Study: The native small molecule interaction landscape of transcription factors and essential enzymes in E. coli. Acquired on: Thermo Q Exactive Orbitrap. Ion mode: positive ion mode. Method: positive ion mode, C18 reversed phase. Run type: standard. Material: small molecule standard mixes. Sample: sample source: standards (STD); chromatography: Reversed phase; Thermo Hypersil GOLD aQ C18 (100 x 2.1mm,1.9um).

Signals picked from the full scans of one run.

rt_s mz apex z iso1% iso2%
149 223.117 2.2e4 - - -
149 286.933 2.2e4 - - -
149 370.782 2.1e4 - - -
150 230.092 2.5e5 2 28 -
150 441.165 2.1e5 - - -
150 207.089 1.5e5 - - -
150 198.084 1.3e5 - - -
150 483.135 1.0e5 - - -
150 240.909 1.0e5 - - -
150 513.096 1.0e5 - - -
150 416.213 8.2e4 - - -
150 266.959 7.0e4 - - -
150 194.904 6.8e4 - - -
150 323.139 6.8e4 - - -
150 288.867 6.3e4 - - -
150 294.904 6.1e4 - - -
150 210.936 6.0e4 - - -
150 272.917 4.9e4 - - -
150 453.202 4.5e4 - - -
150 422.840 3.6e4 - - -
150 254.925 3.5e4 - - -
150 165.015 3.1e4 - - -
150 212.944 2.9e4 - - -
150 270.903 2.7e4 - - -
150 323.924 2.6e4 - - -
150 204.889 2.3e4 - - -
150 318.918 2.0e4 - - -
151 314.856 2.5e5 - - -
151 388.995 2.0e5 - - -
151 289.071 6.4e4 - - -
151 178.034 2.4e4 - - -
151 227.975 2.3e4 - - -
152 294.025 1.6e5 1 17 -
152 312.127 1.5e5 - - -
152 254.115 1.1e5 - - -
152 330.137 7.4e4 - - -
152 350.820 5.5e4 - - -
152 270.860 4.8e4 - - -
152 306.883 2.8e4 - - -
152 254.121 2.1e4 - - -
154 340.030 7.6e4 - - -
154 541.125 6.5e4 - - -
154 342.031 5.8e4 - - -
154 262.087 5.4e4 - - -
154 380.829 4.6e4 - - -
154 257.045 4.5e4 - - -
154 416.991 4.4e4 - - -
154 384.965 4.2e4 - - -
154 464.723 2.6e4 - - -
155 443.182 6.1e4 - - -
155 334.053 5.7e4 - - -
155 223.079 5.2e4 - - -
155 295.921 2.6e4 - - -
156 196.079 6.2e4 - - -
156 402.975 5.3e4 - - -
156 285.040 5.2e4 - - -
156 238.047 4.1e4 - - -
156 414.781 2.5e4 - - -
157 391.139 2.4e5 - - -
157 588.994 1.2e5 - - -
157 355.026 9.3e4 - - -
157 575.017 8.9e4 - - -
157 432.281 8.9e4 - - -
157 523.073 7.8e4 - - -
157 608.999 7.5e4 - - -
157 459.115 7.2e4 - - -
157 271.097 5.6e4 - - -
157 669.002 5.4e4 - - -
157 302.889 3.5e4 - - -
157 254.955 2.9e4 - - -
157 294.884 2.1e4 - - -
158 415.097 2.6e5 - - -
158 390.131 2.4e5 - - -
158 579.038 2.4e5 - - -
158 433.108 1.6e5 - - -
158 211.076 1.4e5 - - -
158 443.063 1.3e5 - - -
158 580.960 1.3e5 - - -
158 399.192 1.3e5 - - -
158 444.051 1.3e5 - - -
158 461.102 1.2e5 - - -
158 294.994 1.0e5 - - -
158 310.111 9.7e4 - - -
158 486.062 9.3e4 - - -
158 301.016 8.9e4 - - -
158 495.059 8.8e4 - - -
158 440.056 7.4e4 - - -
158 460.239 6.6e4 - - -
158 355.118 6.4e4 - - -
158 183.081 6.4e4 - - -
158 165.070 5.7e4 - - -
158 453.859 3.3e4 - - -
158 365.837 2.5e4 - - -
158 161.096 2.1e4 - - -
159 295.928 1.8e5 - - -
159 288.090 1.4e5 - - -
159 293.934 3.5e4 - - -
159 313.148 3.0e4 - - -
159 320.885 2.7e4 - - -
159 239.943 2.2e4 - - -
160 282.920 3.4e4 - - -
160 324.893 3.0e4 - - -
160 442.301 2.4e4 - - -
161 197.077 4.7e4 - - -
161 262.916 4.6e4 - - -
161 292.974 3.7e4 - - -
161 447.347 2.9e4 - - -
161 268.860 2.6e4 - - -
162 183.062 2.2e5 - - -
162 208.097 1.7e5 - - -
162 383.161 1.0e5 - - -
162 306.113 9.2e4 - - -
162 476.307 9.0e4 - - -
162 282.950 8.8e4 - - -
162 222.113 7.9e4 - - -
162 369.181 7.6e4 - - -
162 469.106 7.6e4 - - -
162 273.123 4.9e4 - - -
162 277.918 4.7e4 - - -
162 323.915 4.6e4 - - -
162 250.934 3.6e4 - - -
162 225.132 3.3e4 - - -
162 287.021 3.2e4 - - -
162 231.048 2.7e4 - - -
162 279.160 2.4e4 - - -
163 505.198 9.3e4 - - -
163 437.208 7.8e4 - - -
163 444.275 7.3e4 - - -
163 358.863 4.3e4 - - -
163 383.188 2.7e4 - - -
163 267.269 2.6e4 - - -
163 273.005 2.5e4 - - -
163 239.947 2.3e4 - - -
163 511.194 2.3e4 - - -
163 167.073 2.2e4 - - -
163 193.123 2.2e4 - - -
164 504.265 6.9e4 - - -
164 413.267 4.3e4 - - -
164 344.609 2.8e4 - - -
165 278.995 2.8e5 - - -
165 343.012 2.2e5 - - -
165 311.022 1.9e5 - - -
165 456.952 1.8e5 - - -
165 309.028 1.8e5 - - -
165 323.993 1.8e5 - - -
165 263.000 1.6e5 - - -
165 502.940 1.6e5 - - -
165 440.941 1.2e5 - - -
165 343.048 1.1e5 - - -
165 304.995 1.1e5 - - -
165 327.066 1.1e5 - - -
165 299.071 1.1e5 - - -
165 299.044 9.4e4 - - -
165 357.027 8.9e4 - - -
165 192.042 8.7e4 - - -
165 419.043 8.4e4 - - -
165 417.006 8.2e4 - - -
165 408.953 7.8e4 - - -
165 247.058 7.8e4 - - -
165 323.006 7.8e4 - - -
165 375.020 7.3e4 - - -
165 432.908 6.7e4 - - -
165 402.991 6.7e4 - - -
165 422.930 6.4e4 - - -
165 293.011 6.3e4 - - -
165 319.999 5.6e4 - - -
165 179.070 5.1e4 - - -
165 332.983 4.8e4 - - -
165 297.006 3.8e4 - - -
165 315.016 3.3e4 - - -
165 277.000 3.2e4 - - -
165 257.982 2.7e4 - - -
165 195.066 2.6e4 - - -
166 260.918 1.2e5 - - -
166 269.248 2.9e4 - - -
166 274.934 2.5e4 - - -
166 179.107 2.5e4 - - -
166 177.993 2.4e4 - - -
166 330.327 2.3e4 - - -
166 309.937 2.1e4 - - -
167 222.000 2.9e4 - - -
167 292.101 2.8e4 - - -
168 244.003 9.0e4 - - -
168 245.047 2.3e4 - - -
169 322.108 1.0e5 - - -
169 548.292 6.4e4 - - -
169 201.034 5.8e4 - - -
169 324.123 5.7e4 - - -
169 211.941 4.0e4 - - -
170 247.027 2.6e5 - - -
170 453.344 2.0e5 - - -
170 346.952 3.9e4 - - -
170 342.917 3.7e4 - - -
170 317.067 3.4e4 - - -
170 256.264 2.7e4 - - -
171 199.018 3.0e5 - - -
171 378.904 2.9e5 - - -
171 176.963 2.7e5 - - -
171 270.972 2.7e5 - - -
171 257.011 2.6e5 - - -
171 241.987 2.6e5 - - -
171 255.018 2.6e5 - - -
171 314.995 2.5e5 - - -
171 333.006 2.4e5 - - -
171 300.996 2.2e5 - - -
171 223.005 2.2e5 - - -
171 283.039 2.1e5 - - -
171 249.993 2.1e5 - - -
171 236.969 2.1e5 - - -
171 264.009 2.0e5 - - -
171 247.008 2.0e5 - - -
171 197.039 1.9e5 - - -
171 388.881 1.8e5 - - -
171 206.995 1.7e5 - - -
171 285.006 1.5e5 - - -
171 458.913 1.5e5 - - -
171 250.984 1.4e5 - - -
171 241.016 1.4e5 - - -
171 354.969 1.4e5 - - -
171 228.935 1.4e5 - - -
171 393.072 1.3e5 2 42 -
171 164.963 1.3e5 - - -
171 310.894 1.3e5 - - -
171 356.900 1.3e5 - - -
171 175.007 1.2e5 - - -
171 397.939 1.2e5 - - -
171 412.926 1.1e5 - - -
171 291.011 1.1e5 - - -
171 349.037 1.1e5 - - -
171 334.014 1.1e5 - - -
171 218.958 1.0e5 - - -
171 298.014 1.0e5 - - -
171 251.972 1.0e5 - - -
171 418.931 9.9e4 - - -
171 468.874 9.9e4 - - -
171 193.017 9.8e4 - - -
171 283.013 9.7e4 - - -
171 232.974 9.4e4 - - -
171 358.964 9.4e4 - - -
171 269.982 9.3e4 - - -
171 215.050 9.3e4 - - -
171 206.974 9.2e4 - - -
171 256.003 8.9e4 - - -
171 375.017 8.7e4 - - -
171 383.923 8.3e4 - - -
171 339.018 8.2e4 - - -
171 372.981 8.1e4 - - -
171 328.901 7.9e4 - - -
171 366.112 7.6e4 - - -
171 369.907 7.4e4 - - -
171 276.995 7.2e4 - - -
171 297.011 7.0e4 - - -
171 512.851 6.8e4 - - -
171 370.871 6.7e4 - - -
171 408.934 6.6e4 - - -
171 411.918 6.6e4 - - -
171 338.888 6.5e4 - - -
171 326.938 6.4e4 - - -
171 384.962 6.2e4 - - -
171 452.829 6.1e4 - - -
171 187.058 6.0e4 - - -
171 237.993 5.9e4 - - -
171 379.902 5.8e4 - - -
171 393.908 5.7e4 - - -
171 474.941 5.4e4 - - -
171 390.878 5.3e4 - - -
171 299.022 4.7e4 - - -
171 198.969 4.3e4 - - -
171 280.975 3.5e4 - - -
171 219.032 3.3e4 - - -
171 279.891 2.6e4 - - -
172 251.128 8.4e4 - - -
172 413.036 6.4e4 - - -
172 298.101 5.4e4 - - -
172 288.913 5.1e4 - - -
172 219.186 2.9e4 - - -
172 310.861 2.8e4 - - -
173 592.318 5.5e4 - - -
173 371.923 3.6e4 - - -
175 433.213 2.3e4 - - -
176 429.203 8.1e4 - - -
176 258.990 4.1e4 - - -
176 304.007 3.0e4 - - -
176 222.000 2.6e4 - - -
176 288.925 2.1e4 - - -
177 230.995 2.6e5 1 7 -
177 310.111 1.0e5 - - -
177 233.081 6.9e4 - - -
177 215.023 5.4e4 - - -
177 418.919 5.4e4 - - -
177 311.167 5.1e4 - - -
177 187.076 3.2e4 - - -
177 194.991 2.9e4 - - -
177 378.814 2.5e4 - - -
177 280.905 2.5e4 - - -
177 320.831 2.4e4 - - -
177 220.884 2.4e4 - - -
177 366.836 2.2e4 - - -
177 304.942 2.2e4 - - -
178 453.344 2.9e5 1 26 -
178 200.952 2.9e4 - - -
178 295.921 2.6e4 - - -
178 374.823 2.5e4 - - -
178 257.983 2.3e4 - - -
178 161.096 2.2e4 - - -
179 668.346 6.7e4 3 118 -
179 324.893 3.0e4 - - -
180 431.134 2.4e5 - - -
180 697.143 1.9e5 1 35 -
180 465.140 1.8e5 - - -
180 663.122 1.2e5 - - -
180 811.047 1.1e5 - - -
180 345.097 1.0e5 - - -
180 649.145 9.9e4 - - -
180 413.123 8.4e4 - - -
181 340.905 1.4e5 - - -
181 358.915 1.2e5 - - -
181 241.016 1.2e5 - - -
181 320.022 1.2e5 - - -
181 220.097 1.2e5 - - -
181 197.012 1.1e5 - - -
181 396.953 7.4e4 - - -
181 229.086 6.2e4 - - -
181 365.048 6.1e4 - - -
181 235.058 5.9e4 - - -
181 411.918 5.9e4 - - -
181 297.977 5.6e4 - - -
181 370.879 5.5e4 - - -
181 254.995 5.1e4 - - -
181 301.037 2.8e4 - - -
182 245.011 2.7e5 1 9 -
182 389.032 2.6e5 - - -
182 224.128 2.5e5 1 13 -
182 222.953 2.2e5 - - -
182 345.010 2.2e5 - - -
182 433.001 2.2e5 - - -
182 320.983 2.1e5 - - -
182 429.928 1.9e5 - - -
182 444.952 1.7e5 - - -
182 297.028 1.7e5 - - -
182 206.937 1.7e5 - - -
182 407.043 1.7e5 - - -
182 301.050 1.6e5 - - -
182 447.167 1.5e5 - - -
182 478.056 1.5e5 - - -
182 400.975 1.4e5 - - -
182 315.016 1.4e5 - - -
182 330.040 1.4e5 - - -
182 391.015 1.3e5 - - -
182 515.041 1.3e5 - - -
182 329.054 1.2e5 - - -
182 244.998 1.1e5 - - -
182 236.969 1.1e5 - - -
182 414.964 9.7e4 - - -
182 217.016 9.7e4 - - -
182 185.045 9.5e4 - - -
182 326.009 9.2e4 - - -
182 302.009 9.2e4 - - -
182 306.862 9.0e4 - - -
182 443.944 8.5e4 3 100 -
182 302.980 8.1e4 - - -
182 401.933 8.0e4 - - -
182 340.917 8.0e4 - - -
182 428.941 8.0e4 - - -
182 414.990 7.9e4 - - -
182 410.930 7.8e4 - - -
182 179.001 7.0e4 - - -
182 269.011 6.9e4 - - -
182 284.969 6.9e4 - - -
182 512.851 6.9e4 - - -
182 322.979 6.8e4 - - -
182 358.035 6.7e4 - - -
182 299.062 6.6e4 - - -
182 402.942 6.6e4 - - -
182 254.977 6.0e4 - - -
182 273.055 6.0e4 - - -
182 240.980 6.0e4 - - -
182 447.017 5.9e4 - - -
182 418.985 5.8e4 - - -
182 440.961 5.7e4 - - -
182 314.028 5.1e4 - - -
182 264.105 4.7e4 - - -
182 327.017 4.7e4 - - -
182 283.998 4.5e4 - - -
182 495.213 4.2e4 - - -
182 309.006 3.9e4 - - -
182 268.958 3.6e4 - - -
182 273.005 3.6e4 - - -
182 231.031 3.5e4 - - -
182 257.099 3.5e4 - - -
182 324.932 2.9e4 - - -
182 191.881 2.9e4 - - -
183 490.056 2.7e5 - - -
183 527.041 2.5e5 - - -
183 341.135 2.3e5 1 36 -
183 437.145 2.3e5 - - -
183 169.050 2.3e5 - - -
183 238.049 2.2e5 - - -
183 272.995 2.0e5 2 31 -
183 521.097 1.7e5 - - -
